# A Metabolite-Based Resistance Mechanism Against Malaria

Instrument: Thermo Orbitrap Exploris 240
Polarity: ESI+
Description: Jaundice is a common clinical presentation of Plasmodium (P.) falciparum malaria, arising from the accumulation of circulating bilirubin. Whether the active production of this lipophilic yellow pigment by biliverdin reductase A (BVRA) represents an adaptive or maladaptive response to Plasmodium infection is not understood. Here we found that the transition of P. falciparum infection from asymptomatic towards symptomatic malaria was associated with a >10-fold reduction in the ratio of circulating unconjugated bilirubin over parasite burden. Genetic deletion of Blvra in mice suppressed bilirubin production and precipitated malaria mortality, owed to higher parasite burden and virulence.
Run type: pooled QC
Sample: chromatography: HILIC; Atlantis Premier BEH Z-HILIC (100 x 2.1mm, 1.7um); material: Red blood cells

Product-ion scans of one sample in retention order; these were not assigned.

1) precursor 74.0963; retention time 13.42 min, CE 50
46.0651 104; 74.0964 999.

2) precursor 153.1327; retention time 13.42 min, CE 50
89.0975 999; 136.1063 191; 153.1333 27.

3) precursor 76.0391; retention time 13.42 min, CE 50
60.1891 478; 65.3867 407; 66.2941 464; 66.9782 407; 67.7252 398; 70.7416 584; 73.5124 473; 76.0395 999.

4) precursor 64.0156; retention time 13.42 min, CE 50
47.0272 999; 56.5609 833.

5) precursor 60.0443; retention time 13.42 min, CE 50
42.0338 25; 43.0178 390; 60.0443 999.

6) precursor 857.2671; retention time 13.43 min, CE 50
1890.2380 893; 4176.9365 999.

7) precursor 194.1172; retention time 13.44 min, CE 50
58.0650 293; 107.0492 245; 119.0362 59; 135.0440 999; 137.0145 56; 174.8001 57; 194.1176 598.

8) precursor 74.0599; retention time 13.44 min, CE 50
46.0651 999; 74.0603 78.

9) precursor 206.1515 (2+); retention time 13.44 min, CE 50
52.6443 532; 58.0651 681; 84.2835 531; 90.2681 537; 180.6109 531; 206.1520 999.

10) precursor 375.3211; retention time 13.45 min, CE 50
69.6898 940; 80.1110 999; 117.3807 814; 169.5640 775.

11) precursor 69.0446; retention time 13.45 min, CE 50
40.6650 106; 48.2832 106; 55.7808 127; 57.0154 116; 69.0447 999.

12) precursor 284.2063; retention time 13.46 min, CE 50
91.1141 854; 112.9447 999; 126.0537 762; 160.0142 844.

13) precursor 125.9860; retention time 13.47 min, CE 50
84.9599 318; 92.0865 255; 108.0447 999.

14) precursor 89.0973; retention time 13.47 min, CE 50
43.0211 69; 45.0336 73; 59.0597 110; 77.9946 78; 89.0973 999.

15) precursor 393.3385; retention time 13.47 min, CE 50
126.9967 168; 161.1695 220; 232.9698 189; 247.7770 194; 250.1602 286; 251.1676 179; 322.2519 999.

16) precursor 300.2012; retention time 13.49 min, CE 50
53.3524 871; 62.8101 999; 88.1624 900; 109.1131 895; 156.2435 812; 181.0164 859; 214.9105 925; 228.4940 879.

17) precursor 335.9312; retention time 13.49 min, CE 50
92.6342 37; 97.0283 540; 124.0393 999; 125.5455 40; 214.0337 41.

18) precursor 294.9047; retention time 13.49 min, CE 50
51.3575 766; 64.1238 900; 94.5817 881; 94.6703 843; 117.2411 999; 122.4239 746; 276.4063 809.

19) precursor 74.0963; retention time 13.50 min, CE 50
46.0651 111; 74.0964 999.

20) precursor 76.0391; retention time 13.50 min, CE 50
53.1369 793; 64.1997 709; 76.0396 999.

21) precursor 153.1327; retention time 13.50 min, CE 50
43.2026 202; 47.3700 182; 52.1742 152; 62.5082 178; 89.0974 999; 136.1069 166.

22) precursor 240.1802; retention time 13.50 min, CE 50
79.4613 999; 87.0096 956; 108.5885 888; 118.0125 911; 195.7661 887.

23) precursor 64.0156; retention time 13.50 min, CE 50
45.5961 885; 47.0593 859; 49.2085 826; 54.6784 854; 60.6075 999; 61.3374 937.

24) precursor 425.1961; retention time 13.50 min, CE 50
88.0694 667; 206.2386 684; 219.0686 999; 278.1446 816; 343.2494 686.

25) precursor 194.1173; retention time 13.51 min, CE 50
58.0652 272; 107.0492 250; 133.1239 62; 135.0439 999; 194.1172 581.

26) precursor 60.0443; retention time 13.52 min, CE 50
42.0337 13; 43.0178 337; 60.0443 999.

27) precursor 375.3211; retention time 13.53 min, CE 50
82.3808 845; 139.6669 994; 261.0239 948; 274.3328 929; 275.3673 818; 276.6481 999; 366.4001 913.

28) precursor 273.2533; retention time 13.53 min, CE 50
68.7904 643; 94.6838 572; 97.0274 603; 167.0734 924; 180.0804 999.

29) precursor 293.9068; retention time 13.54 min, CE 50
54.8031 786; 61.0040 999; 62.5764 769; 63.8584 736; 107.7822 763; 276.4884 799.

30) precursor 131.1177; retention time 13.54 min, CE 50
98.9866 156; 131.1180 999.

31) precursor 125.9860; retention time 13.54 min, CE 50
77.1035 563; 84.9594 669; 108.0446 999.

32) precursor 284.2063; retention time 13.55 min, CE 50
54.7433 985; 88.5386 802; 109.2806 779; 129.8900 829; 130.1982 932; 155.3044 999; 217.0427 931.

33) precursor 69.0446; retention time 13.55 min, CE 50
40.2576 103; 69.0446 999.

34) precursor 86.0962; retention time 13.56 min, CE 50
75.2197 240; 86.0966 999.

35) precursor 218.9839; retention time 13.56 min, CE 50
65.0385 999; 93.0333 894; 121.0287 785; 139.0396 500.

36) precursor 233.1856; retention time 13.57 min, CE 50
114.3700 999; 121.7718 981; 156.8555 969; 197.9291 909.

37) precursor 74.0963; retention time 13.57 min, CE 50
46.0651 96; 74.0964 999.

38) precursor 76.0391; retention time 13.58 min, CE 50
69.3016 594; 74.1001 548; 76.0393 999.

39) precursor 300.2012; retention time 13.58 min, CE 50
60.8872 788; 62.7545 807; 64.7635 891; 71.4413 999; 235.3961 758.

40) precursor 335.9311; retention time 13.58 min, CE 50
75.4001 60; 97.0283 516; 103.7232 76; 124.0393 999.

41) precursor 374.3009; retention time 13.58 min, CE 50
51.5573 781; 116.6133 775; 122.8148 953; 192.7044 996; 272.5893 999.

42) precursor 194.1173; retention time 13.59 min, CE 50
58.0651 381; 107.0493 283; 135.0439 999; 194.1172 666.

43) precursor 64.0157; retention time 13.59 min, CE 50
43.0137 999; 43.6691 967.

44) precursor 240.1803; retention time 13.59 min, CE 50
64.0033 846; 116.9180 999; 144.6690 879.

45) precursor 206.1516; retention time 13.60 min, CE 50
52.0322 367; 61.4257 381; 116.1334 359; 150.2649 365; 206.1522 999.

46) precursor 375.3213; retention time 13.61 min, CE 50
54.0138 999; 74.7389 903; 94.0895 858; 102.7191 839; 103.1743 933; 200.5468 916; 363.2066 955.

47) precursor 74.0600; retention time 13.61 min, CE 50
46.0651 999; 74.0601 71.

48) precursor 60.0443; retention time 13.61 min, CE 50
42.0338 15; 43.0178 369; 55.6366 11; 60.0443 999.

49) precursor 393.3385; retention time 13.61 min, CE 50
60.9357 162; 213.1236 182; 223.4876 209; 322.2527 999.

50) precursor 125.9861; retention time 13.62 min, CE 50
52.9311 373; 59.9797 363; 108.0445 999.

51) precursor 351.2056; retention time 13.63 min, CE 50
84.0807 320; 112.0997 379; 157.1339 999; 171.8753 277; 221.0954 403; 347.4073 268; 351.2080 794.

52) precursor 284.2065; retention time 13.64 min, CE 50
55.3910 905; 57.2665 919; 59.5898 945; 86.0970 999; 209.5754 870; 215.2989 939; 220.9940 808.

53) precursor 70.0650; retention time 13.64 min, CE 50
45.6563 84; 70.0650 999.

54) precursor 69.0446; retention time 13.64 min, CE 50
62.9958 95; 69.0447 999.

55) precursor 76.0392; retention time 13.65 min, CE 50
53.6180 752; 71.9254 832; 76.0393 999.

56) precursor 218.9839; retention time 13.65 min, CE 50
58.8918 279; 65.0387 809; 93.0337 688; 121.0286 999; 122.9244 260; 139.0394 352; 154.9422 331.

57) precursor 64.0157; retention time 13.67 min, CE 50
41.4080 923; 47.5405 799; 47.6062 999; 60.4470 866.

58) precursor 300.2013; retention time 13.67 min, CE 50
54.5370 755; 64.3177 760; 64.9814 818; 89.0597 999; 154.1502 750.

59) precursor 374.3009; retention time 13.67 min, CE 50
108.9261 843; 140.9307 999; 332.2526 833; 364.1918 987.

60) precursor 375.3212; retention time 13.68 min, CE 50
51.3376 854; 84.3616 876; 91.8969 921; 106.7632 935; 185.2351 999.

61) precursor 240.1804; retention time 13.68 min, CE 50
76.7710 919; 152.0344 999; 156.2394 992; 224.7675 964.

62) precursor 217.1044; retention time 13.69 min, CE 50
78.9343 659; 99.9019 696; 103.3432 708; 124.7204 688; 217.1044 999.

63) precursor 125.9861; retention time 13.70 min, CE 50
40.6803 644; 40.6914 679; 84.9596 999; 112.7720 668.

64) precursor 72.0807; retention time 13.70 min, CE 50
55.0544 156; 72.0808 999.

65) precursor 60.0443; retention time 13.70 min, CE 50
42.0338 14; 43.0178 367; 60.0444 999.

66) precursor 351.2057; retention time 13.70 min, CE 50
59.6296 547; 101.7217 559; 158.1373 999; 204.9405 681.

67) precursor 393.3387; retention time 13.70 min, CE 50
111.7373 275; 112.1691 297; 302.3127 294; 322.2538 999.

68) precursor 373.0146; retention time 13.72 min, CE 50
63.3083 452; 181.3299 510; 210.5836 477; 228.4224 999.

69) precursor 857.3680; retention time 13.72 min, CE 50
4270.9751 999; 4613.6885 921.

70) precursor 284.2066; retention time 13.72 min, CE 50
62.3519 783; 65.2660 879; 67.5916 814; 87.3769 836; 90.5833 829; 100.4531 754; 107.5193 938; 187.2589 999; 240.4032 857.

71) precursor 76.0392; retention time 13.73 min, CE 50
41.8615 520; 49.2818 488; 54.5785 540; 69.3434 495; 76.0389 999.

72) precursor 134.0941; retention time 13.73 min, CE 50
70.0651 347; 71.0684 999; 72.0808 43; 116.0712 24; 116.0906 53; 117.0741 394.

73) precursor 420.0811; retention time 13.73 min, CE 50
74.5709 802; 78.3147 999; 84.3111 839; 97.9857 779; 114.8560 890; 262.8380 920.

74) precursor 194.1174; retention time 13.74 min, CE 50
58.0653 304; 107.0495 287; 135.0439 999; 194.1174 928.

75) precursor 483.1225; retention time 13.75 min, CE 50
68.8675 778; 97.4901 880; 377.9751 999.

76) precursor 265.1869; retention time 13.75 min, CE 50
52.3639 962; 180.6552 999.

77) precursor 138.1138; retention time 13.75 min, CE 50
56.0222 105; 72.9131 105; 74.0784 999; 121.0878 263.

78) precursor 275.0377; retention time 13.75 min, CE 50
58.1559 826; 81.9691 976; 112.4181 849; 114.8281 906; 120.2689 911; 142.9474 999.

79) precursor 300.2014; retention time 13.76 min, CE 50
68.6044 984; 88.1362 904; 102.3203 849; 110.8199 819; 117.2430 966; 135.9700 999; 233.9365 980.

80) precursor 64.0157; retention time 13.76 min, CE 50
53.3889 999.

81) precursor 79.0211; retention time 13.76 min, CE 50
79.0211 999.

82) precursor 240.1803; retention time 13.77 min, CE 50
60.0649 999; 70.6064 794; 81.0848 933; 115.2563 870; 118.1832 849; 139.3538 955.

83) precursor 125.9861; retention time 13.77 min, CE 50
45.7843 606; 49.7326 630; 66.0364 832; 83.2986 623; 94.6665 641; 101.4324 789; 104.1494 770; 108.0449 999.

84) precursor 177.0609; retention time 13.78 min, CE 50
82.2849 819; 151.4084 945; 177.0617 999.

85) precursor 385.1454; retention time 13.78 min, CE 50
55.0061 987; 153.2398 999; 321.0714 943.

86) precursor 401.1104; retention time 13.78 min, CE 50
50.9932 639; 70.0652 967; 75.9769 719; 100.0613 711; 163.8202 717; 251.9947 999.

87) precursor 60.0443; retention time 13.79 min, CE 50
42.0337 20; 43.0178 393; 60.0444 999.

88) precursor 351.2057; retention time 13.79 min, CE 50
51.4415 950; 52.4827 951; 68.2493 999; 83.3102 886; 94.7758 875; 308.0378 890.

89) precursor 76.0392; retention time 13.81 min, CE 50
41.6933 363; 45.1380 390; 46.4633 435; 73.3395 411; 76.0394 999.

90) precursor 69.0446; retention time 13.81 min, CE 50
69.0445 999.

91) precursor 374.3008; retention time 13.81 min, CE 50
52.0442 748; 54.3167 848; 59.8579 910; 93.6544 999; 131.5517 840; 132.1509 840.

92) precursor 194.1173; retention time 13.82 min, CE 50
58.0652 286; 107.0496 253; 135.0441 999; 194.1172 421.

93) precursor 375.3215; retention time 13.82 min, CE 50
54.1108 931; 61.3057 798; 62.0016 860; 65.0948 888; 66.6047 776; 101.5997 888; 252.5988 999.

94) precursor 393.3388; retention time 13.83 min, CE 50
61.0398 137; 77.8784 153; 316.2989 167; 322.2526 999.

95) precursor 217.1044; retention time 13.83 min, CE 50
51.2895 713; 52.2181 662; 57.8791 711; 86.1461 664; 90.5274 663; 105.8689 672; 164.2087 687; 168.7394 745; 217.1055 999.

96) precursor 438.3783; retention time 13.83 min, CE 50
94.6187 858; 113.1106 887; 172.4091 999; 178.6010 962; 277.9461 909; 304.5255 919.

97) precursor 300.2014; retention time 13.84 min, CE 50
90.0870 999; 97.7688 749; 113.8202 688; 121.2823 722; 133.0853 776; 151.8040 749; 280.5622 795.

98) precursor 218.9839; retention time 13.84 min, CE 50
67.9304 899; 69.6430 788; 71.0884 990; 73.6396 758; 93.1988 892; 131.3265 797; 202.6316 999.

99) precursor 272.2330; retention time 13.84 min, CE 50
98.8557 980; 142.4161 999; 142.6555 940; 210.0998 967.

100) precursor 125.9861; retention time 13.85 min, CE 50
43.9301 521; 80.4159 517; 94.6894 517; 108.0444 999.

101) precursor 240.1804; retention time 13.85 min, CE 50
61.5015 992; 98.0758 845; 113.1629 787; 120.2492 893; 172.8812 999.

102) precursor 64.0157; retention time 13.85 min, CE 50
44.2544 811; 45.0354 999; 60.5680 765.

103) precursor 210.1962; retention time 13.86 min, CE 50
63.0835 936; 87.0984 966; 94.3737 999; 102.4534 969; 128.4173 952; 144.3099 973; 192.1714 942.

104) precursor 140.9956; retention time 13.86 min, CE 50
45.8946 686; 57.4102 666; 66.0955 598; 77.4269 642; 94.4508 743; 116.9722 787; 117.9697 999.

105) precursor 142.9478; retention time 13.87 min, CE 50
40.2929 436; 44.3944 443; 72.0809 733; 93.6063 581; 98.4777 466; 100.1125 999; 119.2626 369.

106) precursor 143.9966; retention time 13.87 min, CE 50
72.0809 999; 94.8891 379.

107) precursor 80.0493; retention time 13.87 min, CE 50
55.0814 160; 80.0496 999.

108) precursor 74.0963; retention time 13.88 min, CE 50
46.0651 115; 74.0964 999.

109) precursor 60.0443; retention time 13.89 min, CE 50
42.0338 19; 43.0178 350; 51.0416 10; 60.0443 999.

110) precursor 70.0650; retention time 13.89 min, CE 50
42.7750 112; 70.0651 999.

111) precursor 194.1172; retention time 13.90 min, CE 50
58.0650 310; 59.0727 57; 107.0493 247; 135.0441 999; 194.1175 638.

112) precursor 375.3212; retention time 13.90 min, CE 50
66.3405 939; 67.8113 958; 77.3974 951; 109.9497 999; 162.1565 915; 194.4688 926.

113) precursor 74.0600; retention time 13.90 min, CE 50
46.0651 999; 74.0601 101.

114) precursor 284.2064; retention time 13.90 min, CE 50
55.1921 907; 60.4217 826; 61.6488 834; 62.5853 815; 68.2553 999; 79.5420 868; 92.6492 909; 102.3923 862; 135.4897 946.

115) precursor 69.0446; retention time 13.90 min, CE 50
42.4087 84; 56.8335 112; 62.7481 96; 69.0448 999.

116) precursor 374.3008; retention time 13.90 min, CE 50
55.3650 826; 120.4004 809; 332.6945 999.

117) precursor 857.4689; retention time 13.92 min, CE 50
421.7979 999; 539.2402 948.

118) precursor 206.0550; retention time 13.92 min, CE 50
75.9096 869; 82.7507 929; 87.7569 911; 108.2203 999.
